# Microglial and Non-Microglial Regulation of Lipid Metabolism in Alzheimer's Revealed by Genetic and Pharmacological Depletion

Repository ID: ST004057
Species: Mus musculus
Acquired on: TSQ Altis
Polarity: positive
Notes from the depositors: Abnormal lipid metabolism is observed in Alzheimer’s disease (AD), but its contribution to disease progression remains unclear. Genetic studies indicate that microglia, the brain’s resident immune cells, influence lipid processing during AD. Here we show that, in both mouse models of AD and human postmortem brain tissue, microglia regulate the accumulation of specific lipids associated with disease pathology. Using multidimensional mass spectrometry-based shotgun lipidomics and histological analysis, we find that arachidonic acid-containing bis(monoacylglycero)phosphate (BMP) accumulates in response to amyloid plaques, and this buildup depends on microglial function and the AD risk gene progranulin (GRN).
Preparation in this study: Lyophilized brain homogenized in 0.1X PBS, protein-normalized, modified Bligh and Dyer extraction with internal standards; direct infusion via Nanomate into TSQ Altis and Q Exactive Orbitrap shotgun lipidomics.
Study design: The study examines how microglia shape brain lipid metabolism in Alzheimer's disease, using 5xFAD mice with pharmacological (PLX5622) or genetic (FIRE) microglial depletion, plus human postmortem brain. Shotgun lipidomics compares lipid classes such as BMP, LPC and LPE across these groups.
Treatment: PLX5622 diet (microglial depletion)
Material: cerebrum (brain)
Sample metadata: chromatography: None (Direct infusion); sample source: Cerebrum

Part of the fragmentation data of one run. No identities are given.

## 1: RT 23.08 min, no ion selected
617.172, 269
651.337, 100
692.609, 971
693.633, 562
760.502, 115
776.615, 108
788.589, 131
790.840, 336
791.828, 173
795.621, 255
801.670, 111
805.583, 145
806.773, 405
807.864, 545
816.216, 399
816.835, 1000
817.727, 410
818.806, 564
820.383, 214
832.626, 281
835.843, 206
861.833, 76

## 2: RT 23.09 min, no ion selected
692.621, 803
693.716, 689
723.821, 347
777.833, 199
779.729, 483
790.913, 337
802.615, 231
803.501, 295
804.827, 512
805.625, 208
806.683, 949
807.829, 425
808.863, 212
815.932, 382
816.772, 1000
817.739, 926
818.755, 646
819.789, 435
832.434, 437
834.781, 265
835.733, 248
837.000, 240

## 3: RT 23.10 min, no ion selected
665.333, 165
691.750, 159
692.440, 569
693.560, 140
734.557, 190
762.549, 205
778.752, 114
790.427, 143
792.928, 193
816.647, 1000
817.187, 122
817.763, 314
818.758, 119
819.776, 248
820.815, 105
830.523, 189
832.673, 470
833.647, 113
834.592, 216
835.927, 197
837.500, 103
855.918, 106

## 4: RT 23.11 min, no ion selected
639.834, 162
659.918, 226
692.629, 1000
693.704, 402
779.917, 159
791.835, 147
804.671, 156
805.863, 300
806.761, 313
807.690, 217
814.667, 222
815.904, 195
816.722, 796
817.770, 237
818.922, 356
820.066, 190
820.979, 225
828.667, 156
832.772, 190
833.659, 216
834.799, 340
835.704, 187

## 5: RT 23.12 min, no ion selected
659.424, 191
692.504, 1000
694.600, 269
715.584, 132
788.484, 216
789.083, 152
789.609, 209
790.803, 201
793.584, 275
795.885, 217
804.817, 233
806.772, 488
814.934, 269
816.825, 939
817.789, 516
818.826, 386
819.661, 199
820.808, 252
834.564, 174
835.807, 143
836.833, 143
852.417, 234

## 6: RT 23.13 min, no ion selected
637.415, 188
673.917, 188
692.563, 1000
693.679, 364
694.349, 133
716.669, 164
721.709, 268
723.860, 284
749.560, 198
762.693, 204
806.651, 382
807.942, 202
816.786, 797
817.772, 322
818.662, 209
820.920, 187
822.070, 143
832.751, 181
833.616, 300
835.867, 292
845.834, 185
876.585, 134

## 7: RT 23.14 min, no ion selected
691.907, 125
692.661, 632
693.597, 185
694.888, 119
749.667, 161
788.657, 173
790.803, 165
791.724, 158
804.827, 164
806.569, 429
807.847, 168
808.820, 181
815.806, 108
816.572, 1000
817.779, 560
818.727, 439
819.775, 220
820.874, 203
823.754, 125
832.818, 476
833.797, 601
834.766, 224

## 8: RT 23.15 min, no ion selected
647.417, 113
673.252, 127
691.464, 162
692.514, 678
693.461, 549
777.795, 120
790.797, 158
791.916, 238
802.834, 150
803.660, 247
805.494, 167
806.680, 405
814.536, 155
816.717, 1000
817.760, 526
818.846, 504
819.676, 344
820.707, 388
821.730, 288
832.849, 343
834.890, 215
848.658, 146

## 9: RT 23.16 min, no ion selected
610.917, 117
692.680, 712
693.654, 482
734.918, 145
749.666, 199
763.172, 176
767.000, 123
790.983, 180
791.774, 401
795.834, 118
803.670, 168
805.815, 264
806.791, 182
816.766, 1000
817.701, 744
818.839, 276
819.815, 281
820.918, 256
832.720, 168
833.714, 134
834.776, 500
835.564, 496

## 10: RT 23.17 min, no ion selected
606.417, 217
662.167, 214
672.500, 180
673.667, 184
692.458, 1000
693.494, 229
720.750, 155
750.653, 247
789.274, 227
804.958, 240
806.689, 359
807.683, 443
813.751, 194
815.755, 229
816.771, 918
817.755, 534
818.684, 562
819.838, 151
820.663, 388
833.743, 239
848.252, 149
878.970, 381

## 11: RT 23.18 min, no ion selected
692.755, 896
693.657, 207
694.556, 291
750.508, 93
751.501, 158
779.683, 152
792.650, 187
804.032, 171
805.687, 145
806.749, 244
807.866, 103
814.649, 133
815.741, 97
816.735, 1000
817.737, 918
818.528, 162
819.945, 122
820.733, 198
832.874, 96
833.877, 117
834.607, 195
849.917, 98

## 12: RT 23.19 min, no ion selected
692.529, 692
693.540, 260
706.588, 87
745.000, 90
748.500, 96
749.607, 183
751.113, 101
778.933, 138
793.682, 155
803.500, 100
804.802, 138
806.701, 402
816.732, 1000
817.742, 642
818.909, 157
820.920, 110
821.875, 141
831.465, 96
832.711, 411
833.955, 187
834.744, 607
835.961, 129

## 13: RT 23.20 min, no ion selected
691.629, 145
692.582, 653
693.429, 872
757.667, 133
790.790, 158
791.665, 501
792.763, 141
804.620, 182
806.828, 151
807.817, 458
814.751, 184
816.610, 1000
817.776, 532
818.763, 590
820.651, 611
821.887, 108
822.982, 138
831.751, 152
832.765, 299
833.708, 241
835.315, 208
837.003, 244

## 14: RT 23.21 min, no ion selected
692.556, 1000
693.700, 444
715.667, 89
749.587, 78
750.621, 165
759.717, 93
768.583, 79
770.754, 404
790.747, 74
795.750, 142
802.420, 102
805.709, 182
806.792, 455
816.752, 786
817.811, 268
819.006, 159
819.633, 290
820.990, 149
821.917, 77
832.718, 274
833.576, 84
834.774, 76

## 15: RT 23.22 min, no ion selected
634.667, 174
637.667, 154
692.628, 847
693.716, 553
723.654, 183
736.585, 144
751.689, 141
778.699, 180
792.716, 198
793.808, 145
804.551, 161
806.188, 479
806.876, 179
807.909, 305
816.729, 1000
817.858, 362
818.810, 500
819.725, 206
820.741, 200
833.602, 221
834.722, 400
835.659, 141

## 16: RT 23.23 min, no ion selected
639.333, 70
692.607, 1000
693.715, 165
734.727, 128
779.806, 99
790.848, 133
792.678, 94
793.667, 82
804.748, 358
805.713, 276
806.493, 147
807.733, 196
816.741, 607
817.838, 409
819.123, 140
819.819, 110
820.789, 332
821.828, 106
832.003, 94
832.741, 144
833.697, 94
846.732, 109

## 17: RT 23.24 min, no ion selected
675.168, 217
692.463, 1000
693.723, 713
694.869, 213
706.668, 209
724.002, 182
751.951, 178
778.852, 326
780.790, 217
790.562, 186
792.731, 186
804.797, 275
805.787, 229
806.634, 905
807.667, 158
815.784, 174
816.832, 994
817.612, 575
820.837, 249
832.797, 258
833.873, 215
834.823, 248

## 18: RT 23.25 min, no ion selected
612.083, 97
622.502, 101
664.583, 126
675.667, 97
692.574, 958
693.619, 173
719.833, 98
724.772, 277
762.750, 108
789.750, 111
790.868, 150
806.776, 308
807.737, 196
816.722, 1000
817.692, 231
818.837, 368
819.838, 144
833.821, 139
834.733, 223
835.668, 120
865.583, 125
898.251, 110

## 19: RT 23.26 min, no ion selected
609.250, 148
639.083, 171
691.668, 142
692.578, 1000
693.632, 608
706.501, 170
793.901, 183
803.834, 173
804.825, 328
806.617, 531
808.835, 478
815.680, 377
816.739, 705
817.805, 370
818.733, 331
819.871, 240
820.949, 214
821.580, 278
832.848, 493
833.681, 215
834.557, 835
835.811, 243

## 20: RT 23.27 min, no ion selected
639.588, 141
654.163, 168
692.673, 801
693.512, 476
694.578, 201
749.668, 126
778.001, 126
779.435, 135
791.522, 209
796.417, 155
804.795, 110
806.653, 146
807.811, 381
816.758, 1000
817.634, 273
818.555, 115
819.868, 153
820.771, 469
832.964, 179
833.935, 246
834.706, 393
860.917, 117

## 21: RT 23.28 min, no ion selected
653.502, 85
691.686, 128
692.559, 719
693.698, 242
713.583, 149
723.629, 85
789.823, 160
804.751, 181
806.658, 279
816.078, 132
816.729, 1000
817.770, 233
818.743, 256
819.638, 215
820.823, 201
821.903, 198
832.935, 96
833.786, 155
834.758, 140
835.955, 85
836.807, 126
868.335, 82

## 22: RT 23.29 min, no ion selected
637.497, 164
663.417, 101
671.420, 98
692.551, 639
693.683, 141
723.667, 94
749.754, 83
760.583, 89
778.706, 143
788.740, 114
790.691, 128
804.777, 73
805.752, 74
806.754, 91
814.972, 77
816.716, 1000
817.632, 579
820.012, 142
823.004, 83
832.851, 197
834.895, 404
835.910, 103

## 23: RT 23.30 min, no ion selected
643.621, 116
646.502, 127
691.824, 114
692.657, 443
693.697, 209
750.279, 166
761.505, 253
792.979, 140
794.833, 119
802.917, 155
806.772, 394
807.883, 140
808.681, 148
816.561, 1000
817.288, 361
817.803, 427
818.823, 737
820.597, 177
823.917, 105
832.705, 232
833.871, 353
835.662, 212

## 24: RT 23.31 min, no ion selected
692.525, 852
693.728, 208
734.443, 200
735.401, 134
749.575, 169
762.603, 98
763.939, 185
774.048, 257
777.669, 116
790.956, 108
804.675, 140
806.845, 100
816.769, 1000
817.856, 138
818.737, 172
820.665, 245
821.750, 106
822.959, 90
832.780, 269
833.845, 160
834.832, 179
835.891, 100

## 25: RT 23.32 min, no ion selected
667.585, 160
691.647, 239
692.579, 886
693.361, 376
751.991, 224
756.421, 191
760.607, 205
779.421, 139
790.840, 355
792.786, 302
804.872, 684
806.822, 674
807.866, 180
808.881, 508
816.695, 1000
817.830, 420
818.872, 358
820.769, 277
821.770, 140
834.648, 282
845.084, 149
856.667, 189

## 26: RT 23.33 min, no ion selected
692.578, 1000
693.803, 274
694.672, 148
741.501, 161
749.678, 195
750.635, 362
791.697, 360
792.839, 191
806.758, 225
807.826, 313
812.918, 157
815.917, 198
816.659, 510
817.729, 575
818.889, 589
819.669, 220
820.853, 317
823.753, 136
830.691, 270
832.774, 680
834.835, 214
849.168, 136

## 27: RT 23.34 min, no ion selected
620.501, 70
692.648, 1000
693.607, 65
694.640, 70
776.615, 77
778.821, 107
779.807, 101
791.628, 92
792.716, 75
793.668, 65
802.803, 69
806.487, 262
808.617, 116
813.905, 64
815.611, 111
816.766, 397
817.786, 372
818.902, 67
831.761, 130
832.759, 289
833.913, 97
834.679, 166

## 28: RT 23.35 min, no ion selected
639.301, 117
692.620, 1000
693.740, 189
763.735, 58
789.902, 75
790.574, 160
792.498, 142
805.584, 108
806.917, 172
808.970, 69
810.586, 104
814.863, 93
816.753, 793
817.698, 103
818.820, 231
819.797, 302
820.648, 126
830.821, 59
832.619, 140
833.905, 160
834.822, 184
851.667, 117

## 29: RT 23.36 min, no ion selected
631.500, 102
691.775, 147
692.620, 881
693.607, 407
722.417, 94
733.750, 145
735.671, 88
764.750, 115
790.729, 178
805.227, 115
806.725, 435
807.843, 612
814.667, 84
816.791, 635
817.697, 489
818.853, 1000
819.736, 197
820.876, 170
832.785, 101
833.876, 115
837.000, 104
861.920, 101

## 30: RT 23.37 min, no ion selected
609.500, 97
619.084, 158
667.499, 126
692.503, 1000
693.679, 355
734.706, 133
804.706, 199
806.640, 381
807.849, 197
808.759, 170
814.585, 98
816.738, 699
817.763, 366
818.700, 338
820.031, 160
820.586, 133
831.834, 144
832.683, 410
834.789, 492
836.702, 160
861.583, 175
883.167, 130
